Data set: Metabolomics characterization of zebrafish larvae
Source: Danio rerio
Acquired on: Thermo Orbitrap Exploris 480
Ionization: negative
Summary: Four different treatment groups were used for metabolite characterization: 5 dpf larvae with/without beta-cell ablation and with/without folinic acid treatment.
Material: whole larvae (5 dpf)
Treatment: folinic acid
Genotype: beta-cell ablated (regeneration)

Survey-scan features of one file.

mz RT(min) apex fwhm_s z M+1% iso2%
288.064 3.96 1.0e6 7 1 14 32
376.080 3.96 9.5e5 31 1 18 35
93.009 3.97 7.7e5 4 - - -
252.088 3.98 8.0e6 10 1 13 2
340.104 3.98 5.2e6 41 1 17 3
452.278 3.98 2.4e6 8 1 24 4
222.077 3.99 7.0e6 37 1 11 1
117.028 3.99 2.3e6 12 - - -
487.306 3.99 1.6e6 31 - - -
241.119 4.19 7.8e5 29 - - -
145.963 4.23 3.7e6 86 - - -
835.511 4.31 7.3e5 25 - - -
103.040 4.32 4.5e6 35 - - -
93.009 4.35 1.0e6 27 - - -
85.004 4.38 1.1e6 7 - - -
330.061 4.38 9.4e5 15 1 15 37
234.063 4.39 3.2e7 17 1 9 1
295.088 4.39 5.3e6 26 - - -
834.508 4.39 1.3e6 25 - - -
469.134 4.39 8.4e5 12 - - -
270.040 4.39 8.1e5 13 - - -
589.176 4.45 1.5e6 16 1 28 -
529.155 4.45 1.3e6 15 - - -
160.935 4.50 1.2e6 20 - - -
293.078 4.50 1.2e6 19 - - -
226.996 4.54 5.3e6 33 - - -
93.009 4.54 1.0e6 9 - - -
80.965 4.62 1.2e6 3 - - -
110.976 4.63 1.3e6 5 - - -
103.040 4.67 4.3e6 9 - - -
110.976 4.67 2.1e6 5 1 2 4
80.965 4.67 2.0e6 4 - - -
294.084 4.69 4.7e7 26 - - -
228.993 4.69 1.8e6 33 - - -
406.067 4.69 1.2e6 3 1 13 4
346.046 4.69 1.1e6 9 1 12 2
145.963 4.73 3.7e6 57 - - -
80.965 4.73 9.7e5 3 - - -
93.009 4.76 1.2e6 22 1 4 -
151.071 4.94 3.8e6 16 - - -
131.035 5.01 1.4e6 12 1 5 -
243.171 5.08 1.2e6 19 1 15 -
144.036 5.08 7.3e5 3 - - -
144.049 5.18 9.8e5 18 - - -
135.031 5.27 6.5e6 18 1 5 -
144.036 5.28 4.1e6 12 - - -
89.024 5.36 3.8e6 3 - - -
294.084 5.37 1.4e7 20 1 12 2
144.036 5.37 3.7e6 7 - - -
103.040 5.39 6.6e6 20 1 4 -
93.009 5.44 1.1e6 13 - - -
89.024 5.47 1.5e7 6 - - -
234.063 5.48 1.3e7 28 1 10 -
92.034 5.48 1.8e6 3 - - -
531.171 5.48 1.4e6 18 1 23 -
187.042 5.55 9.5e5 18 - - -
236.079 5.56 5.8e7 24 - - -
473.165 5.56 2.9e6 19 1 21 4
89.024 5.57 1.9e7 7 - - -
92.034 5.57 2.4e6 8 - - -
237.082 5.63 5.7e6 23 1 7 -
237.076 5.63 8.2e5 24 - - -
92.034 5.65 2.1e6 3 - - -
162.042 5.71 5.6e6 27 - - -
821.545 5.71 8.0e5 36 1 55 20
93.009 5.76 1.2e6 16 1 6 -
186.052 5.81 2.8e6 17 - - -
92.035 5.85 1.3e6 5 - - -
183.016 5.86 3.0e6 15 1 6 -
160.031 5.86 2.9e6 18 - - -
151.026 5.86 2.2e6 18 1 6 1
93.009 5.86 9.7e5 6 - - -
187.098 5.88 3.6e6 10 1 10 1
92.035 5.90 1.1e6 7 - - -
85.004 5.97 7.7e5 16 - - -
157.037 6.00 3.8e6 18 - - -
93.009 6.03 1.0e6 13 - - -
847.560 6.06 1.1e6 46 1 49 17
89.024 6.11 3.8e6 8 - - -
229.156 6.15 1.1e6 12 1 12 -
296.100 6.17 7.2e5 5 1 12 -
502.157 6.18 1.5e6 5 1 25 6
254.080 6.19 1.5e6 4 1 8 34
218.103 6.21 4.2e7 4 1 9 1
228.131 6.21 1.3e7 4 1 0 1
173.082 6.21 2.2e6 5 1 8 -
227.127 6.21 2.2e6 4 - - -
437.214 6.21 1.8e6 3 1 20 -
447.241 6.21 1.1e6 3 - - -
132.012 6.22 1.6e6 8 1 6 4
346.089 6.23 4.0e7 4 1 14 2
160.062 6.23 2.4e6 4 1 6 -
343.064 6.23 1.3e6 5 - - -
182.032 6.25 4.4e7 4 1 6 1
355.162 6.25 5.7e6 4 1 16 2
139.026 6.25 3.6e6 4 1 4 -
201.041 6.25 2.7e6 5 1 9 -
286.087 6.25 1.7e6 4 1 14 -
234.019 6.25 9.5e5 5 1 9 4
93.009 6.25 9.3e5 17 - - -
183.029 6.25 7.8e5 4 - - -
305.045 6.25 7.4e5 4 1 12 -
173.009 6.26 7.1e6 7 1 6 1
121.033 6.26 3.1e6 2 - - -
167.021 6.26 1.4e6 4 1 6 -
129.019 6.26 1.2e6 7 1 6 -
179.029 6.26 7.8e5 7 - - -
146.046 6.27 1.9e6 5 1 6 -
197.032 6.27 1.3e6 4 - - -
152.060 6.27 7.8e5 4 - - -
400.115 6.28 1.2e6 4 1 20 4
244.015 6.30 9.6e5 5 1 6 -
128.035 6.31 7.0e6 5 1 6 1
117.019 6.31 8.6e5 3 - - -
720.897 6.31 8.0e5 5 2 67 -
196.064 6.33 1.2e6 5 - - -
178.053 6.33 7.9e5 5 - - -
272.162 6.34 9.3e5 4 1 10 -
76.040 6.34 8.4e5 4 - - -
85.004 6.38 9.4e5 7 - - -
117.019 6.39 1.5e6 5 1 9 29
76.040 6.40 1.4e6 4 - - -
226.099 6.40 9.4e5 3 1 14 -
121.033 6.41 4.2e7 11 1 0 1
120.029 6.41 3.1e6 11 - - -
145.963 6.43 2.6e6 33 - - -
265.055 6.43 8.1e5 10 - - -
220.958 6.44 9.0e5 9 - - -
201.125 6.44 7.9e5 5 1 10 -
76.040 6.45 1.2e6 6 - - -
250.058 6.49 1.4e6 7 - - -
267.074 6.50 8.8e5 8 - - -
272.090 6.51 1.0e6 8 1 6 -
346.089 6.51 9.2e5 5 1 13 2
175.025 6.55 8.7e6 9 1 7 1
208.986 6.56 9.0e5 9 1 8 36
150.042 6.57 7.8e6 6 1 5 -
226.996 6.57 3.1e6 12 1 8 34
85.004 6.58 8.0e5 12 - - -
178.037 6.60 3.9e6 15 - - -
502.157 6.60 9.1e5 5 1 24 6
182.032 6.65 4.8e6 14 1 6 -
203.083 6.67 1.2e7 7 1 12 1
85.004 6.67 9.1e5 5 - - -
236.079 6.68 1.5e7 8 1 10 1
192.053 6.68 1.2e6 8 1 7 -
164.072 6.72 2.6e7 7 1 10 -
180.053 6.75 1.7e6 5 1 7 -
103.040 6.76 4.5e6 53 - - -
201.041 6.76 9.2e5 16 1 10 -
128.035 6.77 7.5e5 5 1 6 -
101.024 6.78 8.8e5 3 - - -
130.087 6.79 3.0e7 6 1 0 -
131.091 6.79 2.0e6 6 1 5 -
226.075 6.79 7.5e5 5 1 5 8
145.014 6.81 3.7e6 5 1 6 -
150.031 6.81 1.5e6 5 - - -
165.005 6.86 9.1e6 7 1 6 3
335.050 6.87 9.2e6 7 1 10 2
166.013 6.87 1.0e6 9 - - -
85.004 6.87 8.8e5 20 - - -
167.021 6.88 3.6e7 7 1 6 1
256.094 6.88 1.4e6 5 1 10 -
287.101 6.90 1.5e6 5 1 5 -
282.084 6.90 1.3e6 5 1 11 -
121.033 6.91 1.6e7 3 - - -
120.029 6.91 1.2e6 3 - - -
364.101 6.94 1.2e6 10 1 16 -
120.029 6.94 1.1e6 4 - - -
164.058 6.95 7.3e5 6 1 8 -
196.073 6.99 1.4e8 5 1 9 -
393.153 6.99 9.8e6 4 1 17 2
252.074 6.99 6.5e6 6 1 10 1
238.095 6.99 2.7e6 5 1 10 -
154.062 6.99 1.7e6 5 1 7 -
197.070 6.99 1.7e6 5 - - -
209.080 6.99 1.3e6 4 - - -
152.083 6.99 8.5e5 5 1 10 -
194.068 7.00 4.5e6 5 1 8 13
148.044 7.02 9.3e6 7 1 6 5
176.093 7.04 1.6e6 4 1 8 -
415.105 7.04 9.7e5 5 - - -
210.077 7.06 5.7e6 7 1 11 -
85.004 7.08 9.6e5 12 - - -
297.146 7.09 1.0e6 4 1 13 -
400.136 7.10 1.2e6 8 1 22 5
203.056 7.12 1.1e8 11 1 9 1
180.067 7.12 1.0e8 5 1 10 -
418.584 7.12 4.4e6 4 1 6 -
171.030 7.12 2.7e6 11 1 9 -
418.082 7.12 1.7e6 5 1 11 -
321.087 7.12 1.7e6 3 1 11 -
361.141 7.12 8.7e5 3 1 19 -
163.040 7.12 7.7e5 5 - - -
417.581 7.12 7.5e5 4 - - -
188.056 7.13 1.2e6 3 - - -
101.024 7.15 1.8e6 3 - - -
124.007 7.17 2.5e7 4 1 2 5
122.086 7.17 3.9e6 2 - - -
249.022 7.17 3.0e6 4 1 3 8
